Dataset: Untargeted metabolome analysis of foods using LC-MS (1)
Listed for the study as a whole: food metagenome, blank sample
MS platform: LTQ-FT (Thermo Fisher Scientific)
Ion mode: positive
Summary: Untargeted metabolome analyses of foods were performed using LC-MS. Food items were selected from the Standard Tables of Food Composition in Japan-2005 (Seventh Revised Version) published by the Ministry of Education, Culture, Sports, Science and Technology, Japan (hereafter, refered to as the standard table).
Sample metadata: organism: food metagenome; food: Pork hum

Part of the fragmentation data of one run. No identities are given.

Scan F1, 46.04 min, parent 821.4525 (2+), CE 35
739.127 -- 999
736.736 -- 819
730.483 -- 267
1320.568 -- 137
654.101 -- 80
725.265 -- 76
1321.672 -- 63
322.303 -- 60
1207.600 -- 59
1303.667 -- 55
905.559 -- 50
1018.666 -- 50
980.488 -- 48
435.446 -- 42
682.698 -- 42
803.727 -- 39
624.474 -- 36
662.501 -- 35
1019.538 -- 34
804.590 -- 33
906.671 -- 31
791.558 -- 29
1190.571 -- 29
1304.458 -- 29
721.786 -- 28
1117.839 -- 27
548.489 -- 26
1094.620 -- 25

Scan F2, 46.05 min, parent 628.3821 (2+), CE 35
611.302 -- 999
597.836 -- 23
566.811 -- 21
500.780 -- 18
514.344 -- 16
544.882 -- 16
478.620 -- 16
589.257 -- 14
558.258 -- 14
1018.478 -- 13
522.858 -- 11

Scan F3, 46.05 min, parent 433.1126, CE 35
271.084 -- 999
272.104 -- 310

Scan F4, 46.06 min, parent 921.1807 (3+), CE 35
1069.345 -- 999
844.714 -- 210
1984.756 -- 200
1980.784 -- 198
1988.640 -- 182
1118.639 -- 173
1943.843 -- 131
1965.966 -- 101
1168.291 -- 71
625.445 -- 70
607.391 -- 62
1011.877 -- 60
1888.658 -- 59
1999.563 -- 58
1937.451 -- 50
1940.422 -- 46
508.230 -- 45
1119.347 -- 43
1072.271 -- 40
806.542 -- 37
1828.373 -- 36
898.052 -- 35
1915.222 -- 33
1954.008 -- 31
1974.106 -- 30
1984.007 -- 26
1982.312 -- 26
1952.441 -- 25

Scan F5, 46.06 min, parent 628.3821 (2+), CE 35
611.397 -- 999
567.129 -- 28
544.891 -- 21
597.930 -- 18
589.111 -- 17
523.054 -- 14
575.842 -- 11

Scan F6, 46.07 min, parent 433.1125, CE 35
271.076 -- 999
272.100 -- 344

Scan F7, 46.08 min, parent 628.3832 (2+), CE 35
611.287 -- 999
566.995 -- 41
589.411 -- 18
522.631 -- 17
611.944 -- 17
575.878 -- 15
957.580 -- 12
544.847 -- 11

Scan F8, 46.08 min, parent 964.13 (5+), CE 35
1142.422 -- 999
1990.535 -- 173
1991.485 -- 155
1916.781 -- 147
1192.053 -- 131
508.278 -- 107
1119.191 -- 82
607.338 -- 74
762.185 -- 74
1043.871 -- 72
1983.286 -- 71
1430.781 -- 69
941.569 -- 63
1965.341 -- 60
1977.586 -- 52
1956.522 -- 51
937.517 -- 50
1984.169 -- 46
1217.073 -- 43
1152.089 -- 43
1971.435 -- 43
864.291 -- 41
1429.877 -- 39
1976.195 -- 38
1052.732 -- 37
799.754 -- 35
1981.987 -- 33
1965.971 -- 32

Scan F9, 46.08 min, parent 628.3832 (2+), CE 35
611.483 -- 999
597.851 -- 21
589.189 -- 20
575.899 -- 19
567.511 -- 15
523.132 -- 14
566.745 -- 14
501.099 -- 13

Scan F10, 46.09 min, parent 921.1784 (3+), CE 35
1069.331 -- 999
1934.830 -- 345
1119.005 -- 206
844.537 -- 206
1980.092 -- 201
1996.836 -- 190
1928.818 -- 138
1998.829 -- 124
1958.544 -- 122
1978.134 -- 111
1949.399 -- 104
1940.003 -- 100
607.360 -- 88
1960.230 -- 62
1983.125 -- 58
1168.583 -- 56
1831.963 -- 50
625.289 -- 48
1061.110 -- 47
1943.624 -- 46
1970.166 -- 45
1988.243 -- 42
981.497 -- 42
828.534 -- 40
894.826 -- 40
1999.730 -- 38
1012.105 -- 36
759.142 -- 35

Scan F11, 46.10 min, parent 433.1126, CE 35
271.061 -- 999
272.094 -- 347

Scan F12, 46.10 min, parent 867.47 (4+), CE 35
1979.430 -- 999
1939.799 -- 919
1978.332 -- 776
1934.666 -- 676
1969.055 -- 639
1947.468 -- 600
1912.750 -- 437
1921.188 -- 377
1957.592 -- 373
1866.396 -- 355
1985.609 -- 347
1997.478 -- 342
1993.178 -- 334
1972.974 -- 332
1980.352 -- 320
1900.106 -- 279
1797.236 -- 240
1941.689 -- 237
1867.364 -- 230
1991.385 -- 224
803.941 -- 209
1972.111 -- 200
1999.991 -- 190
1943.805 -- 179
1945.120 -- 176
1915.341 -- 172
741.028 -- 164
1057.001 -- 152

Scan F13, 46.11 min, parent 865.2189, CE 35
822.371 -- 999
835.263 -- 539
837.703 -- 510
847.751 -- 442
272.877 -- 358
850.310 -- 353
735.549 -- 247
635.909 -- 239
808.863 -- 238
836.741 -- 233
789.069 -- 212
498.397 -- 207
846.324 -- 181
662.316 -- 172
614.597 -- 159
418.323 -- 146
751.511 -- 143
698.561 -- 142
749.439 -- 141
354.332 -- 133
488.898 -- 119
617.532 -- 116
463.391 -- 103
736.324 -- 102
681.265 -- 86
699.516 -- 86
618.900 -- 83
829.347 -- 80

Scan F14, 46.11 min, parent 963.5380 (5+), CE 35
1142.304 -- 999
1955.793 -- 839
1429.807 -- 617
1997.524 -- 488
1043.838 -- 333
941.577 -- 299
1962.314 -- 284
1430.758 -- 284
1428.789 -- 234
1977.437 -- 216
1217.324 -- 169
1920.890 -- 169
715.423 -- 168
1948.813 -- 167
1119.241 -- 161
1967.960 -- 150
496.280 -- 138
716.137 -- 126
1151.759 -- 125
937.493 -- 123
1846.526 -- 117
864.369 -- 115
1052.740 -- 110
1191.688 -- 106
1988.712 -- 97
1950.072 -- 91
1431.742 -- 79
1938.876 -- 78

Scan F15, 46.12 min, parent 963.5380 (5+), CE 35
1142.449 -- 999
1044.017 -- 488
941.744 -- 382
1119.310 -- 338
864.319 -- 309
1152.297 -- 298
1143.206 -- 222
937.345 -- 220
1980.112 -- 213
1066.591 -- 201
937.999 -- 197
1929.758 -- 192
1990.346 -- 188
1108.914 -- 137
1217.752 -- 121
1430.868 -- 116
1992.636 -- 106
1191.907 -- 102
1934.064 -- 101
1005.003 -- 99
508.334 -- 89
1431.715 -- 85
1255.131 -- 83
607.206 -- 82
1112.306 -- 81
1052.658 -- 79
681.732 -- 77
1274.543 -- 71

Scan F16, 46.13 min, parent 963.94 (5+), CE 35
1429.816 -- 999
1142.311 -- 718
1430.764 -- 531
1428.944 -- 400
1043.794 -- 378
715.808 -- 373
1958.726 -- 295
1151.942 -- 231
496.373 -- 208
1888.587 -- 173
937.435 -- 170
941.484 -- 169
1217.223 -- 158
1967.126 -- 153
864.171 -- 152
1191.760 -- 151
508.178 -- 122
1975.015 -- 117
1431.709 -- 101
1999.696 -- 97
1011.764 -- 91
478.453 -- 89
1119.123 -- 88
1528.891 -- 87
1066.389 -- 83
761.987 -- 77
497.395 -- 76
1273.861 -- 75

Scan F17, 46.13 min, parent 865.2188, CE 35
855.021 -- 999
800.068 -- 834
789.657 -- 721
821.821 -- 667
834.803 -- 665
603.059 -- 589
833.607 -- 536
607.648 -- 535
566.541 -- 471
729.377 -- 405
649.031 -- 404
807.701 -- 399
654.564 -- 382
847.052 -- 355
593.967 -- 339
747.037 -- 318
550.501 -- 312
621.800 -- 308
781.069 -- 300
851.738 -- 289
638.356 -- 279
508.158 -- 265
840.199 -- 259
583.584 -- 254
822.739 -- 252
836.644 -- 252
751.269 -- 235
407.986 -- 195

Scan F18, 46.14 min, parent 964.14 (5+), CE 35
1142.402 -- 999
1429.869 -- 516
1941.637 -- 313
1430.719 -- 304
715.324 -- 283
1119.175 -- 253
1043.894 -- 234
1151.980 -- 230
941.546 -- 214
937.617 -- 207
1978.981 -- 203
1428.896 -- 199
1999.562 -- 184
1909.920 -- 151
1066.188 -- 139
1939.823 -- 131
1431.729 -- 130
864.200 -- 122
1914.967 -- 114
1996.429 -- 111
716.319 -- 110
1005.056 -- 109
1973.637 -- 102
1011.671 -- 90
1052.814 -- 87
1217.208 -- 87
496.268 -- 85
508.260 -- 83

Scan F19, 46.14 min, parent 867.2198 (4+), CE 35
1956.708 -- 999
1994.789 -- 875
942.948 -- 746
830.169 -- 567
1979.268 -- 451
894.001 -- 264
1950.890 -- 185
1940.200 -- 160
834.714 -- 126
718.769 -- 123
1993.074 -- 117
1937.338 -- 109
1940.960 -- 103
1996.677 -- 101
809.983 -- 97
1984.357 -- 81
927.178 -- 81
640.451 -- 81
1942.694 -- 77
1823.322 -- 73
1957.624 -- 72
835.841 -- 70
1946.828 -- 65
1971.498 -- 62
1921.579 -- 60
1010.217 -- 54
1952.310 -- 51
1965.739 -- 46

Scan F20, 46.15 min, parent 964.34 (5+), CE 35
1142.446 -- 999
1430.782 -- 358
1119.219 -- 351
937.603 -- 337
1043.997 -- 332
1151.998 -- 308
1897.868 -- 267
941.593 -- 260
864.316 -- 242
1429.772 -- 241
1004.980 -- 220
715.728 -- 192
1255.073 -- 170
1011.936 -- 131
1191.731 -- 117
1984.325 -- 112
1052.856 -- 109
1431.734 -- 106
1108.908 -- 98
1979.536 -- 92
799.693 -- 89
1274.158 -- 87
1950.499 -- 84
607.353 -- 83
1066.225 -- 81
1965.428 -- 73
913.159 -- 61
1977.521 -- 61

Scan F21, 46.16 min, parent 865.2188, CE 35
849.826 -- 999
844.251 -- 887
832.033 -- 877
824.735 -- 688
763.835 -- 687
795.282 -- 676
700.277 -- 478
855.440 -- 426
703.245 -- 422
838.773 -- 376
537.353 -- 372
751.416 -- 368
833.645 -- 366
712.466 -- 341
427.459 -- 314
640.807 -- 299
851.826 -- 276
791.680 -- 251
821.588 -- 250
846.508 -- 233
767.632 -- 223
865.207 -- 216
597.230 -- 211
535.285 -- 209
799.453 -- 175
643.486 -- 166
771.571 -- 164
716.759 -- 150

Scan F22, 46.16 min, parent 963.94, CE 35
715.379 -- 999
496.347 -- 491
716.095 -- 359
941.409 -- 192
397.332 -- 189
478.409 -- 185
497.421 -- 183
937.521 -- 183
913.341 -- 150
764.846 -- 136
479.469 -- 107
863.992 -- 89
468.348 -- 77
761.979 -- 74
508.117 -- 64
681.516 -- 60
799.579 -- 52
864.614 -- 50
396.373 -- 48
847.514 -- 48
846.494 -- 48
702.330 -- 47
918.373 -- 46
607.269 -- 44
724.493 -- 44
951.724 -- 43
584.037 -- 41
334.235 -- 38

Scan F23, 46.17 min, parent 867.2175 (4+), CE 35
943.041 -- 999
830.152 -- 900
1984.889 -- 750
834.598 -- 440
1989.055 -- 433
1847.354 -- 271
718.815 -- 250
894.049 -- 185
1900.311 -- 155
1952.866 -- 131
640.462 -- 130
809.775 -- 125
1912.455 -- 123
1978.091 -- 119
943.744 -- 111
805.244 -- 107
1871.330 -- 107
850.326 -- 96
787.934 -- 95
1955.760 -- 92
1951.780 -- 90
836.614 -- 69
1906.864 -- 67
1992.651 -- 57
1995.676 -- 52
895.185 -- 51
1695.619 -- 51
1965.865 -- 50

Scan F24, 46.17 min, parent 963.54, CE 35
715.251 -- 999
496.266 -- 375
716.002 -- 254
478.307 -- 163
764.659 -- 132
497.323 -- 93
397.395 -- 84
468.349 -- 79
846.508 -- 72
379.180 -- 47
765.494 -- 41
479.390 -- 37
847.407 -- 34
296.054 -- 33
452.377 -- 25
298.093 -- 22
398.232 -- 21
498.502 -- 21
944.419 -- 20
395.258 -- 19
369.309 -- 19
860.446 -- 17
814.033 -- 15
396.258 -- 14
863.903 -- 13
593.159 -- 13
932.662 -- 13
299.159 -- 13

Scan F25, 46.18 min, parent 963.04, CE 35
715.151 -- 999
496.306 -- 391
478.356 -- 140
764.460 -- 106
397.196 -- 92
846.463 -- 84
497.393 -- 83
468.346 -- 75
814.091 -- 39
950.883 -- 33
765.081 -- 32
296.290 -- 29
395.391 -- 27
379.145 -- 27
469.470 -- 24
837.660 -- 23
829.454 -- 20
913.108 -- 19
479.352 -- 19
369.014 -- 18
914.077 -- 15
923.956 -- 15
891.334 -- 15
926.217 -- 15
809.577 -- 14
932.735 -- 14
353.330 -- 14
352.148 -- 13

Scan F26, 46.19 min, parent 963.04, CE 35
715.247 -- 999
496.320 -- 376
478.345 -- 177
764.756 -- 127
397.270 -- 75
497.360 -- 58
468.384 -- 50
813.937 -- 48
950.662 -- 42
846.320 -- 40
941.760 -- 40
479.164 -- 35
334.121 -- 27
395.236 -- 25
913.525 -- 24
847.537 -- 22
379.194 -- 19
667.041 -- 18
452.504 -- 16
398.287 -- 15
874.954 -- 15
857.940 -- 14
453.241 -- 13
399.347 -- 13
932.931 -- 13
837.621 -- 12
451.886 -- 12
863.649 -- 11

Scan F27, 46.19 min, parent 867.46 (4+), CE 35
942.927 -- 999
1966.136 -- 705
829.912 -- 673
1959.761 -- 612
1985.216 -- 358
1902.732 -- 357
834.580 -- 274
718.755 -- 250
640.502 -- 236
1980.297 -- 209
1965.036 -- 202
1930.321 -- 174
1951.923 -- 129
893.996 -- 114
1078.338 -- 104
1975.975 -- 100
1977.215 -- 89
805.527 -- 88
850.092 -- 87
980.565 -- 87
944.816 -- 79
1974.851 -- 77
1784.305 -- 77
1946.116 -- 77
1958.763 -- 74
1989.236 -- 73
1340.368 -- 72
1042.475 -- 65

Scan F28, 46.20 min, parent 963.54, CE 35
715.191 -- 999
496.318 -- 490
716.041 -- 254
764.738 -- 214
478.468 -- 184
497.411 -- 114
397.248 -- 109
468.249 -- 86
846.647 -- 82
765.480 -- 66
479.412 -- 63
298.093 -- 46
398.237 -- 43
950.570 -- 42
379.314 -- 34
947.736 -- 33
909.825 -- 32
847.677 -- 31
369.371 -- 30
395.127 -- 28
706.632 -- 28
892.654 -- 25
827.163 -- 23
307.991 -- 22
593.716 -- 22
814.744 -- 22
929.412 -- 22
452.410 -- 22

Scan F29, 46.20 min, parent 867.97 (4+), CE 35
943.164 -- 999
830.164 -- 942
834.680 -- 299
894.217 -- 182
1988.088 -- 147
718.912 -- 106
640.514 -- 100
1975.077 -- 95
1984.726 -- 85
1962.070 -- 75
805.445 -- 70
850.684 -- 68
787.550 -- 64
1964.666 -- 58
831.297 -- 52
1845.474 -- 50
788.399 -- 50
1913.709 -- 48
1997.743 -- 44
1050.705 -- 39
1073.887 -- 34
809.956 -- 31
818.608 -- 30
1949.591 -- 30
1936.294 -- 28
1954.117 -- 24
719.695 -- 24
1312.605 -- 23

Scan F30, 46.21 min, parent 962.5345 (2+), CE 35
1428.742 -- 999
715.002 -- 252
496.321 -- 148
1527.688 -- 69
478.403 -- 51
1429.940 -- 44
764.486 -- 31
1331.818 -- 31
397.266 -- 29
846.588 -- 24
1626.772 -- 23
715.691 -- 21
1019.579 -- 21
1916.976 -- 20
1236.081 -- 17
1030.822 -- 17
1880.656 -- 16
1912.954 -- 16
468.185 -- 15
1821.640 -- 15
1078.553 -- 14
1068.956 -- 13
924.740 -- 13
379.399 -- 11
1186.955 -- 11
982.132 -- 11
1192.318 -- 11
1083.589 -- 10

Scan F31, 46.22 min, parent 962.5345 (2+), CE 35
1428.758 -- 999
1429.812 -- 576
714.997 -- 241
496.396 -- 204
1900.299 -- 172
715.711 -- 154
1859.019 -- 103
1527.687 -- 83
478.361 -- 72
397.240 -- 66
1528.900 -- 53
1332.048 -- 44
764.712 -- 38
814.234 -- 37
1430.814 -- 35
1333.094 -- 33
912.366 -- 32
846.508 -- 28
1844.944 -- 27
1079.563 -- 25
1031.760 -- 22
1051.675 -- 22
864.004 -- 21
1917.871 -- 21
1536.012 -- 20
1123.695 -- 20
468.479 -- 18
1911.982 -- 18

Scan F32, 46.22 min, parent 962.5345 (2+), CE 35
1429.763 -- 999
1428.764 -- 684
715.273 -- 494
1430.872 -- 322
496.339 -- 181
1881.614 -- 164
716.003 -- 140
1527.872 -- 86
478.372 -- 79
497.255 -- 78
1528.816 -- 65
765.038 -- 58
397.172 -- 50
1331.733 -- 47
1332.806 -- 44
764.310 -- 40
846.438 -- 35
479.568 -- 32
1529.810 -- 31
1627.879 -- 28
379.322 -- 26
1078.620 -- 26
468.358 -- 25
1100.936 -- 23
298.150 -- 20
1079.801 -- 18
398.192 -- 18
498.228 -- 16

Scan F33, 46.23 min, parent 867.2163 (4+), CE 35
830.212 -- 999
943.052 -- 804
1968.692 -- 409
834.593 -- 378
1992.213 -- 327
1974.173 -- 223
894.175 -- 188
640.544 -- 143
718.994 -- 119
1995.754 -- 116
1972.646 -- 108
1943.037 -- 102
850.327 -- 95
1903.688 -- 86
809.953 -- 75
1959.068 -- 72
787.409 -- 56
805.466 -- 56
1966.241 -- 50
1984.345 -- 46
1919.289 -- 38
944.311 -- 37
831.679 -- 37
1050.104 -- 33
1073.418 -- 32
817.157 -- 31
1022.999 -- 29
1998.144 -- 28

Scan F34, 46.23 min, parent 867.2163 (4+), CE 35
1998.814 -- 999
943.062 -- 988
1930.397 -- 845
1980.214 -- 792
1986.231 -- 460
829.854 -- 452
834.457 -- 350
1996.543 -- 349
1923.918 -- 275
1990.524 -- 269
1969.078 -- 259
805.390 -- 249
830.713 -- 237
1983.549 -- 208
1971.904 -- 181
1975.576 -- 180
894.045 -- 169
1988.766 -- 156
1982.502 -- 154
1997.416 -- 153
1959.574 -- 150
1935.129 -- 149
640.581 -- 149
923.425 -- 149
1972.773 -- 148
798.884 -- 139
724.898 -- 129
1894.703 -- 128

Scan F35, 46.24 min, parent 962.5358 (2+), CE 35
1428.756 -- 999
714.995 -- 277
496.369 -- 144
1527.780 -- 78
478.350 -- 73
397.249 -- 39
764.521 -- 27
846.500 -- 22
1068.353 -- 22
1429.818 -- 21
1867.809 -- 19
715.648 -- 19
1331.667 -- 19
1918.817 -- 19
468.464 -- 18
924.231 -- 16
1690.914 -- 15
904.213 -- 14
1870.006 -- 13
1410.838 -- 13
1898.116 -- 13
813.913 -- 12
1626.900 -- 12
950.611 -- 12
1078.808 -- 11
395.407 -- 11
1087.246 -- 10

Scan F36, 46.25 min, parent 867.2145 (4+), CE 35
830.178 -- 999
943.182 -- 939
894.268 -- 267
1980.962 -- 243
1998.943 -- 212
1994.684 -- 193
835.154 -- 164
805.547 -- 161
719.083 -- 152
834.534 -- 145
640.432 -- 140
1966.278 -- 131
850.424 -- 93
809.863 -- 67
831.126 -- 65
1935.404 -- 59
1962.610 -- 59
1996.961 -- 57
1906.258 -- 49
787.628 -- 47
1960.188 -- 45
788.479 -- 40
1312.733 -- 39
1995.945 -- 37
1979.273 -- 33
1080.070 -- 32
1965.257 -- 31
1051.222 -- 30

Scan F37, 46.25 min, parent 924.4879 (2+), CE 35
1790.649 -- 999
906.634 -- 188
1120.642 -- 98
1064.615 -- 93
663.376 -- 70
1140.687 -- 69
879.539 -- 67
1095.864 -- 62
1113.978 -- 58
953.971 -- 52
597.247 -- 52
808.452 -- 51
907.483 -- 46
1202.254 -- 42
1128.339 -- 41
725.281 -- 38
1184.728 -- 38
694.100 -- 38
566.782 -- 36
958.105 -- 35
1636.029 -- 34
765.617 -- 33
762.506 -- 32
1796.339 -- 32
902.882 -- 32
1637.090 -- 31
1834.219 -- 31
1085.231 -- 30

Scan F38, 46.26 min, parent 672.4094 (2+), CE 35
655.324 -- 999
658.242 -- 598
843.541 -- 581
790.443 -- 399
663.178 -- 361
803.012 -- 359
656.451 -- 322
542.265 -- 296
811.204 -- 284
779.781 -- 264
634.940 -- 252
660.112 -- 251
776.779 -- 235
627.706 -- 219
540.402 -- 216
798.607 -- 213
830.258 -- 212
622.174 -- 211
775.540 -- 209
1001.532 -- 195
599.652 -- 180
723.641 -- 176
636.588 -- 166
858.424 -- 165
1023.395 -- 162
475.339 -- 152
839.890 -- 145
835.721 -- 143

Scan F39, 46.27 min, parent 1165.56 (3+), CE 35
1960.156 -- 999
1992.121 -- 842
1949.757 -- 545
1926.723 -- 439
1898.579 -- 437
1962.609 -- 376
1931.658 -- 319
1855.945 -- 277
1999.607 -- 270
1971.107 -- 266
1984.591 -- 262
1874.996 -- 258
1934.781 -- 231
1997.648 -- 213
1985.354 -- 150
1268.299 -- 140
1127.379 -- 125
1395.502 -- 108
1381.245 -- 107
1112.201 -- 106
1900.060 -- 99
1101.738 -- 92
1052.682 -- 87
1972.773 -- 86
1986.847 -- 84
1284.148 -- 83
1905.723 -- 80
1149.140 -- 80

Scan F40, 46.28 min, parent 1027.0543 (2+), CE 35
1428.736 -- 999
1429.789 -- 349
607.331 -- 207
625.343 -- 167
714.963 -- 132
1527.781 -- 78
1939.257 -- 76
1977.121 -- 61
912.012 -- 57
715.571 -- 52
1831.766 -- 44
1528.757 -- 41
508.078 -- 40
1910.116 -- 38
1823.132 -- 37
1889.606 -- 31
1980.865 -- 26
409.175 -- 26
1935.698 -- 26
846.490 -- 25
526.181 -- 23
974.595 -- 23
608.438 -- 20
912.628 -- 20
1910.774 -- 20
1933.681 -- 19
1998.025 -- 18
1853.648 -- 18

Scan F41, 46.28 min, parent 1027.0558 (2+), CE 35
1428.793 -- 999
1977.079 -- 297
1994.100 -- 269
1989.990 -- 238
1970.008 -- 234
714.905 -- 225
1879.909 -- 221
625.387 -- 174
1527.891 -- 144
1945.665 -- 137
1941.277 -- 135
607.332 -- 127
1957.203 -- 100
1920.104 -- 95
1930.709 -- 95
1971.275 -- 85
912.115 -- 70
508.124 -- 70
1950.802 -- 70
1999.828 -- 59
1893.622 -- 55
1960.923 -- 55
1973.592 -- 54
1995.690 -- 54
1820.146 -- 50
1924.291 -- 49
1114.875 -- 48
825.721 -- 47

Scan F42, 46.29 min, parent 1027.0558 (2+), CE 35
1429.757 -- 999
1428.784 -- 670
625.320 -- 214
1430.825 -- 196
715.337 -- 189
607.360 -- 185
1979.157 -- 114
1528.799 -- 112
1929.860 -- 91
912.426 -- 85
1991.252 -- 82
626.348 -- 80
608.341 -- 76
508.265 -- 73
1527.792 -- 61
526.340 -- 54
1938.473 -- 52
1995.269 -- 44
764.670 -- 43
1970.013 -- 38
814.474 -- 31
1820.998 -- 28
1943.919 -- 25
509.252 -- 24
716.073 -- 22
1331.908 -- 22
409.219 -- 22
1079.514 -- 22

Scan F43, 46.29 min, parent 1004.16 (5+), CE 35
1948.171 -- 999
1977.157 -- 994
1970.345 -- 942
1986.263 -- 796
1952.138 -- 737
1972.414 -- 726
1963.289 -- 699
1940.940 -- 687
1928.038 -- 574
1980.327 -- 552
1971.190 -- 236
1966.603 -- 223
1955.095 -- 208
1931.043 -- 193
1810.438 -- 193
1881.304 -- 187
925.470 -- 183
592.497 -- 164
1975.873 -- 161
1855.803 -- 148
1156.780 -- 143
1218.446 -- 131
1946.200 -- 119
1920.971 -- 116
1899.398 -- 114
1168.876 -- 114
1984.426 -- 113
743.663 -- 99

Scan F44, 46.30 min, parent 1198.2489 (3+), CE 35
1972.445 -- 999
1952.330 -- 580
1957.165 -- 345
1978.355 -- 328
1994.236 -- 256
1876.382 -- 235
1952.939 -- 140
1967.320 -- 125
1973.480 -- 119
991.549 -- 113
1936.508 -- 99
1770.570 -- 92
1921.758 -- 91
1931.396 -- 84
1992.114 -- 78
1991.036 -- 75
1090.954 -- 74
1001.158 -- 68
1943.321 -- 67
1985.233 -- 62
1965.004 -- 59
1956.383 -- 57
1954.128 -- 55
1026.052 -- 55
1230.376 -- 53
1945.880 -- 50
858.823 -- 50
1221.489 -- 49

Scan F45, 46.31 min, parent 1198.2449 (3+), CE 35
1590.099 -- 999
1998.696 -- 652
1975.228 -- 564
1982.639 -- 553
1907.989 -- 507
1979.505 -- 371
1881.198 -- 329
1977.422 -- 326
1580.861 -- 292
1995.373 -- 241
1947.982 -- 197
1957.871 -- 191
1941.647 -- 155
1929.743 -- 152
1894.545 -- 152
1900.545 -- 143
1901.434 -- 135
1890.417 -- 131
1176.814 -- 127
951.000 -- 127
1589.443 -- 126
1947.336 -- 124
1274.277 -- 113
1981.438 -- 111
1958.589 -- 107
1888.857 -- 106
1956.741 -- 106
1524.289 -- 102

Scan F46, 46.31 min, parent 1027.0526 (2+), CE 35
1428.749 -- 999
1429.750 -- 411
715.088 -- 283
625.331 -- 236
607.379 -- 169
1982.336 -- 133
1960.826 -- 109
1527.783 -- 92
912.253 -- 89
1953.650 -- 85
1980.979 -- 84
508.268 -- 73
1961.940 -- 68
1994.748 -- 58
1528.841 -- 56
1888.853 -- 55
1934.841 -- 44
526.327 -- 41
1919.731 -- 40
764.460 -- 38
1992.289 -- 38
608.432 -- 35
1943.197 -- 28
1917.670 -- 27
409.129 -- 26
1936.537 -- 25
846.501 -- 25
974.476 -- 22

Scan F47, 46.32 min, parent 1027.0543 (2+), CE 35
1428.688 -- 999
1980.818 -- 978
1997.791 -- 739
1999.384 -- 213
1961.807 -- 194
714.982 -- 165
607.366 -- 147
1981.833 -- 144
1949.481 -- 131
1527.755 -- 131
1911.101 -- 126
625.283 -- 116
1938.555 -- 75
1996.404 -- 71
912.022 -- 63
526.352 -- 51
1008.728 -- 46
508.335 -- 43
1943.574 -- 35
1983.451 -- 31
1970.299 -- 31
1821.884 -- 30
1626.750 -- 28
764.680 -- 26
1224.118 -- 23
1922.520 -- 21
1912.735 -- 19
1989.097 -- 19

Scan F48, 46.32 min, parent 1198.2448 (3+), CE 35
1986.316 -- 999
1996.652 -- 830
1994.908 -- 532
1931.769 -- 393
1973.666 -- 283
1970.652 -- 227
1838.155 -- 223
1992.407 -- 124
1945.629 -- 92
1935.910 -- 81
1866.882 -- 75
1949.772 -- 71
1199.855 -- 64
1954.068 -- 56
1926.959 -- 47
1916.015 -- 45
1267.793 -- 45
1310.219 -- 40
1892.724 -- 40
1967.105 -- 40
1975.854 -- 36
1940.089 -- 34
1904.547 -- 34
1693.173 -- 29
1524.418 -- 28
1956.227 -- 27
1950.391 -- 26
1999.801 -- 25

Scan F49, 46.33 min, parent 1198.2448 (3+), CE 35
1590.242 -- 999
1972.820 -- 449
1996.817 -- 394
1580.988 -- 366
1967.645 -- 281
1986.612 -- 237
1963.935 -- 211
1007.174 -- 176
1988.856 -- 169
1510.452 -- 159
1591.025 -- 144
1971.424 -- 138
1939.789 -- 135
1985.976 -- 133
1130.372 -- 128
1857.377 -- 102
1943.411 -- 91
1345.549 -- 86
1396.466 -- 84
1581.838 -- 82
1157.641 -- 80
1322.988 -- 74
994.207 -- 73
1965.247 -- 70
1774.927 -- 70
1356.283 -- 69
1509.839 -- 66
1133.594 -- 65

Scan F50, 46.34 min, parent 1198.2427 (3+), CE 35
1982.939 -- 999
1984.946 -- 156
1975.161 -- 130
1980.216 -- 91
1999.354 -- 75
1965.617 -- 69
1589.921 -- 50
1998.263 -- 44
1861.880 -- 44
1581.125 -- 43
1909.733 -- 41
1986.694 -- 38
1973.840 -- 37
1929.374 -- 33
1809.390 -- 33
1949.632 -- 31
1994.916 -- 27
1995.987 -- 23
1933.467 -- 23
1961.171 -- 21
1957.453 -- 21
1987.609 -- 20
1941.826 -- 20
1981.067 -- 19
1367.320 -- 18
1137.421 -- 18
840.155 -- 18
1183.473 -- 18

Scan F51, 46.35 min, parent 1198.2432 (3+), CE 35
1589.864 -- 999
1997.183 -- 325
1941.908 -- 227
1580.967 -- 225
1973.691 -- 149
1962.422 -- 137
1693.296 -- 119
1906.720 -- 119
1985.563 -- 115
1832.901 -- 114
1258.914 -- 91
1938.701 -- 90
951.421 -- 89
1524.110 -- 87
1935.226 -- 84
415.351 -- 80
1979.629 -- 77
1923.417 -- 74
1974.998 -- 68
1963.273 -- 68
1946.689 -- 68
1920.067 -- 58
1989.239 -- 56
1100.975 -- 53
1967.100 -- 52
1687.027 -- 51
1180.484 -- 51
1274.101 -- 48
